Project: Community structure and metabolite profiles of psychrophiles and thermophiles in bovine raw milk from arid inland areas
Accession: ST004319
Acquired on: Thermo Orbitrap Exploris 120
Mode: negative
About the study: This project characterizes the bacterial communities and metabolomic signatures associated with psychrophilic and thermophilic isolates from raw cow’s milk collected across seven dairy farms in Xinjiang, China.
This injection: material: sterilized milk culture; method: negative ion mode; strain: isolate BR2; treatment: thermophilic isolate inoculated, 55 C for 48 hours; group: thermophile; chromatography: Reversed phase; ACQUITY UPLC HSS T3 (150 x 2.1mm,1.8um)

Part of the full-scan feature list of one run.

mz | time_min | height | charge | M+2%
772.5590 | 6.51 | 5.9e4 | - | -
405.2688 | 6.51 | 5.7e4 | - | -
187.0982 | 6.51 | 4.7e4 | - | -
213.0263 | 6.51 | 4.3e4 | - | -
377.2418 | 6.52 | 1.0e5 | - | -
482.3345 | 6.52 | 5.6e4 | - | -
622.1931 | 6.52 | 4.9e4 | - | -
256.0731 | 6.52 | 4.6e4 | - | -
856.6625 | 6.52 | 4.5e4 | - | -
902.1478 | 6.52 | 4.2e4 | - | -
870.1754 | 6.52 | 1.1e5 | 1 | -
107.3592 | 6.52 | 9.3e4 | - | -
748.5266 | 6.52 | 4.9e4 | - | -
813.3382 | 6.52 | 4.7e4 | - | -
921.1891 | 6.52 | 4.4e4 | - | -
777.1692 | 6.53 | 1.6e5 | - | -
489.2546 | 6.53 | 6.1e4 | - | -
855.5981 | 6.53 | 5.9e4 | - | -
810.1983 | 6.53 | 5.8e4 | - | -
138.0201 | 6.53 | 5.6e4 | - | -
424.4253 | 6.53 | 4.4e4 | - | -
847.4893 | 6.53 | 1.1e5 | - | -
616.1438 | 6.53 | 6.0e4 | - | -
817.5801 | 6.53 | 5.6e4 | - | -
278.2215 | 6.53 | 5.1e4 | - | -
129.0561 | 6.53 | 4.5e4 | - | -
934.1886 | 6.54 | 1.2e5 | - | -
122.0251 | 6.54 | 5.6e4 | - | -
600.1512 | 6.54 | 5.5e4 | - | -
138.8905 | 6.54 | 4.9e4 | - | -
638.2894 | 6.54 | 4.8e4 | - | -
125.9293 | 6.54 | 4.2e4 | - | -
515.0859 | 6.54 | 3.8e4 | - | -
649.0914 | 6.54 | 1.7e5 | - | -
815.4382 | 6.54 | 8.3e4 | - | -
848.4924 | 6.54 | 4.0e4 | - | -
241.0396 | 6.55 | 7.0e4 | - | -
907.1697 | 6.55 | 5.9e4 | - | -
677.5891 | 6.55 | 4.7e4 | - | -
445.0859 | 6.55 | 7.6e4 | - | -
101.9123 | 6.55 | 6.8e4 | - | -
935.1994 | 6.55 | 6.2e4 | - | -
702.5150 | 6.55 | 6.2e4 | - | -
641.2015 | 6.55 | 5.0e4 | - | -
244.9861 | 6.55 | 4.4e4 | - | -
756.5913 | 6.55 | 4.2e4 | - | -
837.0675 | 6.56 | 1.5e5 | - | -
347.0119 | 6.56 | 6.3e4 | - | -
225.0259 | 6.56 | 4.8e4 | - | -
841.1815 | 6.56 | 1.3e5 | - | -
839.0636 | 6.56 | 1.0e5 | - | -
109.0250 | 6.56 | 6.5e4 | - | -
647.1588 | 6.56 | 6.4e4 | - | -
122.0000 | 6.56 | 5.7e4 | - | -
614.1461 | 6.57 | 1.3e5 | - | -
971.1833 | 6.57 | 6.3e4 | - | -
998.1994 | 6.57 | 6.0e4 | - | -
767.1134 | 6.57 | 5.1e4 | - | -
187.0981 | 6.57 | 3.7e4 | - | -
441.2044 | 6.57 | 1.1e5 | - | -
531.4464 | 6.57 | 8.1e4 | - | -
676.4995 | 6.57 | 6.1e4 | - | -
509.1713 | 6.57 | 5.9e4 | - | -
769.1158 | 6.57 | 5.8e4 | - | -
829.5822 | 6.57 | 5.6e4 | - | -
477.1303 | 6.57 | 4.9e4 | - | -
744.3936 | 6.57 | 4.8e4 | - | -
155.9943 | 6.57 | 4.7e4 | - | -
529.1434 | 6.58 | 1.3e5 | - | -
901.0841 | 6.58 | 1.2e5 | - | -
439.4168 | 6.58 | 6.1e4 | - | -
471.1740 | 6.58 | 5.8e4 | - | -
741.5454 | 6.58 | 5.6e4 | - | -
339.2913 | 6.58 | 5.4e4 | - | -
905.1939 | 6.59 | 1.5e5 | - | -
151.0154 | 6.59 | 6.1e4 | - | -
669.0880 | 6.59 | 5.9e4 | - | -
451.3119 | 6.59 | 5.7e4 | - | -
138.8905 | 6.59 | 5.2e4 | - | -
406.3079 | 6.59 | 4.8e4 | - | -
969.2067 | 6.59 | 1.1e5 | - | -
571.1139 | 6.59 | 6.4e4 | - | -
182.9891 | 6.59 | 5.9e4 | - | -
303.2340 | 6.59 | 5.7e4 | - | -
633.1688 | 6.59 | 4.1e4 | - | -
965.0889 | 6.60 | 6.4e4 | - | -
405.0904 | 6.60 | 1.1e5 | - | -
950.1800 | 6.60 | 8.5e4 | - | -
886.6708 | 6.60 | 6.1e4 | - | -
612.1177 | 6.60 | 6.0e4 | 1 | -
762.4043 | 6.60 | 5.9e4 | - | -
706.4763 | 6.60 | 5.8e4 | - | -
875.6816 | 6.60 | 5.3e4 | - | -
283.2286 | 6.61 | 6.4e4 | - | -
171.1031 | 6.61 | 6.0e4 | - | -
297.0481 | 6.61 | 1.4e5 | - | -
728.1750 | 6.61 | 8.8e4 | - | -
639.2843 | 6.61 | 6.6e4 | - | -
356.1879 | 6.61 | 4.6e4 | - | -
835.5398 | 6.62 | 4.5e4 | - | -
